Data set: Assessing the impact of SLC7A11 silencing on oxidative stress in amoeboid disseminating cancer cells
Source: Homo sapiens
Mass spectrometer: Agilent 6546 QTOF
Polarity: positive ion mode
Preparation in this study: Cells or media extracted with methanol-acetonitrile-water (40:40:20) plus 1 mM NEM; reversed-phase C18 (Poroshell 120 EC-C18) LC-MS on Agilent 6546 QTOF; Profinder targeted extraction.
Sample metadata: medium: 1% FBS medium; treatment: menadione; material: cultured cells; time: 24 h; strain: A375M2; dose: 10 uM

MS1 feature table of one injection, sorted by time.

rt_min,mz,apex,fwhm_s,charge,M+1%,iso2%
10.44,1006.685,1.4e4,7,2,68,-
10.44,947.708,1.0e4,5,-,-,-
10.44,1082.596,9.7e3,6,-,-,-
10.44,1074.273,8.4e3,13,-,-,-
10.44,1014.867,7.8e3,12,-,-,-
10.44,1075.396,7.6e3,9,-,-,-
10.44,1159.584,7.5e3,12,-,-,-
10.44,1163.282,7.3e3,8,-,-,-
10.44,1085.464,7.2e3,11,3,116,-
10.44,1008.188,6.9e3,6,-,-,-
10.44,1163.348,6.8e3,10,-,-,-
10.44,1171.985,6.6e3,6,-,-,-
10.44,1159.280,6.6e3,18,2,113,-
10.44,947.590,6.3e3,9,-,-,-
10.45,1159.642,1.2e4,10,-,-,-
10.45,1082.268,1.2e4,13,-,-,-
10.45,1159.426,1.1e4,10,-,-,-
10.45,1014.686,1.1e4,12,-,-,-
10.45,296.157,8.8e3,4,-,-,-
10.45,1014.882,7.9e3,12,-,-,-
10.45,1093.998,7.0e3,12,-,-,-
10.45,976.635,6.9e3,5,-,-,-
10.45,1083.796,6.8e3,7,-,-,-
10.45,1172.001,6.4e3,10,-,-,-
10.45,947.700,5.9e3,17,-,-,-
10.45,1093.932,5.9e3,6,-,-,-
10.45,1175.778,5.5e3,6,-,-,-
10.47,1082.334,1.6e4,10,-,-,-
10.47,1014.628,9.9e3,10,-,-,-
10.47,757.441,9.3e3,4,-,-,-
10.47,1014.817,9.0e3,15,-,-,-
10.47,166.046,8.1e3,6,-,-,-
10.47,1159.360,7.9e3,11,3,108,-
10.47,1094.062,7.0e3,5,-,-,-
10.47,1248.607,6.8e3,7,-,-,-
10.47,978.380,6.3e3,6,-,-,-
10.47,1248.688,6.0e3,12,-,-,-
10.47,1094.195,5.9e3,10,-,-,-
10.49,1082.137,1.2e4,9,3,106,-
10.49,1014.752,1.1e4,11,-,-,-
10.49,1082.536,9.7e3,12,-,-,-
10.49,1082.066,8.4e3,10,3,136,-
10.49,1014.563,8.1e3,12,-,-,-
10.49,1172.276,6.0e3,6,-,-,-
10.49,1082.671,6.0e3,7,-,-,-
10.49,1076.598,5.8e3,13,-,-,-
10.49,1172.064,5.6e3,9,-,-,-
10.50,1159.502,1.1e4,12,-,-,-
10.50,1090.538,5.6e3,18,-,-,-
10.52,195.111,1.1e4,7,-,-,-
10.54,384.201,2.9e4,5,2,46,-
10.54,745.412,2.1e4,5,-,-,-
10.54,1090.669,6.7e3,12,-,-,-
10.54,1090.731,6.0e3,7,-,-,-
10.54,1157.424,5.7e3,11,-,-,-
10.55,771.418,5.5e3,4,-,-,-
10.57,426.212,6.6e3,4,-,-,-
10.57,1159.483,6.4e3,9,-,-,-
10.60,439.226,2.3e4,6,-,-,-
10.60,655.234,1.1e4,7,-,-,-
10.60,589.305,6.8e3,6,-,-,-
10.62,269.110,7.1e3,8,-,-,-
10.62,323.118,6.2e3,4,-,-,-
10.64,406.213,2.3e4,5,2,43,-
10.65,197.988,1.2e4,15,-,-,-
10.65,789.438,1.1e4,5,1,47,-
10.65,295.112,9.9e3,9,-,-,-
10.65,701.488,9.0e3,5,-,-,-
10.67,158.025,1.7e4,15,-,-,-
10.67,184.041,1.3e4,9,-,-,-
10.67,366.076,1.1e4,14,-,-,-
10.67,202.051,1.0e4,14,-,-,-
10.67,201.067,1.0e4,13,-,-,-
10.67,231.049,9.0e3,13,-,-,-
10.67,128.069,7.6e3,14,-,-,-
10.67,386.135,7.3e3,4,-,-,-
10.67,314.168,7.1e3,8,-,-,-
10.67,181.095,6.4e3,4,-,-,-
10.67,611.319,6.3e3,6,2,80,-
10.67,199.051,6.0e3,11,-,-,-
10.67,761.989,5.8e3,13,-,-,-
10.67,213.084,5.7e3,13,-,-,-
10.67,592.043,5.5e3,12,-,-,-
10.69,370.095,3.6e4,6,1,18,-
10.69,326.128,3.3e4,9,1,18,-
10.69,291.092,2.8e4,6,1,19,-
10.69,521.303,1.7e4,5,1,36,-
10.69,364.081,9.8e3,5,-,-,-
10.69,540.040,7.1e3,5,-,-,-
10.70,460.250,2.7e4,5,1,28,-
10.70,305.108,8.1e3,5,-,-,-
10.70,141.064,7.5e3,5,-,-,-
10.70,165.062,6.3e3,4,-,-,-
10.70,341.098,5.7e3,4,-,-,-
10.72,295.094,3.0e4,6,-,-,-
10.72,229.152,2.8e4,6,-,-,-
10.72,579.232,2.5e4,4,-,-,-
10.72,557.250,2.3e4,4,1,23,-
10.72,143.080,2.0e4,6,-,-,-
10.72,112.111,2.0e4,6,-,-,-
10.72,410.067,1.8e4,15,1,29,-
10.72,251.100,1.8e4,6,-,-,-
10.72,857.354,1.8e4,4,-,-,-
10.72,596.260,1.5e4,5,-,-,-
10.72,493.036,1.3e4,6,-,-,-
10.72,110.974,1.3e4,7,-,-,-
10.72,551.234,1.3e4,4,-,-,-
10.72,183.147,1.2e4,5,-,-,-
10.72,144.064,1.2e4,7,-,-,-
10.72,158.116,1.1e4,6,-,-,-
10.72,317.084,1.0e4,4,-,-,-
10.72,694.203,9.9e3,4,-,-,-
10.72,325.121,9.4e3,6,-,-,-
10.72,666.206,8.7e3,5,-,-,-
10.72,647.018,7.7e3,6,-,-,-
10.72,509.004,7.5e3,4,-,-,-
10.72,950.338,6.7e3,4,-,-,-
10.72,455.079,6.3e3,4,-,-,-
10.72,668.993,5.6e3,4,-,-,-
10.74,586.028,1.8e4,15,-,-,-
10.74,141.101,1.4e4,8,-,-,-
10.74,428.226,1.1e4,5,2,47,-
10.74,212.035,1.1e4,13,-,-,-
10.74,113.004,1.0e4,11,-,-,-
10.74,574.279,1.0e4,5,-,-,-
10.74,833.464,8.7e3,4,-,-,-
10.74,114.054,7.1e3,6,-,-,-
10.74,633.331,6.1e3,8,2,63,-
10.75,265.102,1.2e4,14,-,-,-
10.75,360.119,6.8e3,4,-,-,-
10.75,315.061,5.7e3,4,-,-,-
10.77,531.215,1.4e4,6,-,-,-
10.77,370.217,1.0e4,7,-,-,-
10.77,398.075,9.6e3,5,-,-,-
10.77,461.232,5.8e3,12,-,-,-
10.79,323.144,7.9e3,14,-,-,-
10.80,260.183,2.1e4,5,-,-,-
10.80,533.302,9.4e3,5,-,-,-
10.80,655.344,9.0e3,6,2,60,-
10.80,283.149,8.4e3,9,-,-,-
10.80,273.082,5.8e3,5,-,-,-
10.82,450.239,9.9e3,4,-,-,-
10.82,608.007,9.1e3,14,-,-,-
10.82,478.052,5.5e3,13,-,-,-
10.84,705.209,1.8e4,18,1,38,-
10.84,235.095,5.8e3,4,-,-,-
10.84,434.842,5.6e3,13,-,-,-
10.85,655.232,9.3e3,5,-,-,-
10.85,860.387,7.1e3,9,-,-,-
10.85,1002.364,6.7e3,8,-,-,-
10.85,1075.149,6.1e3,6,-,-,-
10.85,868.522,5.9e3,11,3,97,-
10.85,930.915,5.9e3,9,-,-,-
10.85,921.689,5.8e3,5,-,-,-
10.87,921.849,9.3e3,4,-,-,-
10.87,1002.067,9.2e3,7,-,-,-
10.87,921.771,8.9e3,7,-,-,-
10.87,930.557,8.1e3,17,-,-,-
10.87,921.756,6.9e3,10,-,-,-
10.87,930.629,6.8e3,17,-,-,-
10.87,921.991,6.3e3,16,-,-,-
10.87,930.692,5.8e3,4,-,-,-
10.87,921.633,5.6e3,4,3,93,-
10.89,493.036,1.3e4,5,-,-,-
10.89,325.122,7.9e3,4,-,-,-
10.89,930.702,7.0e3,12,-,-,-
10.89,930.838,6.0e3,10,-,-,-
10.89,868.655,5.9e3,6,-,-,-
10.89,930.485,5.9e3,11,2,103,-
10.89,1002.055,5.7e3,9,-,-,-
10.90,471.056,3.2e4,6,-,-,-
10.90,579.232,3.0e4,4,-,-,-
10.90,295.094,2.9e4,6,-,-,-
10.90,557.250,2.7e4,4,-,-,-
10.90,857.354,2.3e4,4,-,-,-
10.90,183.147,2.3e4,6,-,-,-
10.90,113.070,2.1e4,6,-,-,-
10.90,112.111,1.9e4,6,-,-,-
10.90,701.487,1.8e4,5,1,43,-
10.90,574.279,1.7e4,6,-,-,-
10.90,229.153,1.6e4,6,-,-,-
10.90,551.233,1.6e4,4,-,-,-
10.90,300.334,1.6e4,12,-,-,-
10.90,596.261,1.3e4,4,-,-,-
10.90,125.070,1.2e4,5,-,-,-
10.90,209.090,1.1e4,9,-,-,-
10.90,183.111,1.1e4,5,-,-,-
10.90,317.084,1.0e4,4,-,-,-
10.90,362.130,8.6e3,5,-,-,-
10.90,509.003,8.3e3,4,-,-,-
10.90,138.090,8.0e3,4,-,-,-
10.90,868.722,7.6e3,8,-,-,-
10.90,1002.145,7.3e3,7,-,-,-
10.90,647.018,7.2e3,4,-,-,-
10.90,727.193,7.0e3,4,-,-,-
10.90,1002.130,6.5e3,9,-,-,-
10.90,363.081,6.5e3,4,-,-,-
10.90,472.252,5.5e3,4,-,-,-
10.92,416.223,1.5e4,4,-,-,-
10.92,169.132,1.4e4,5,-,-,-
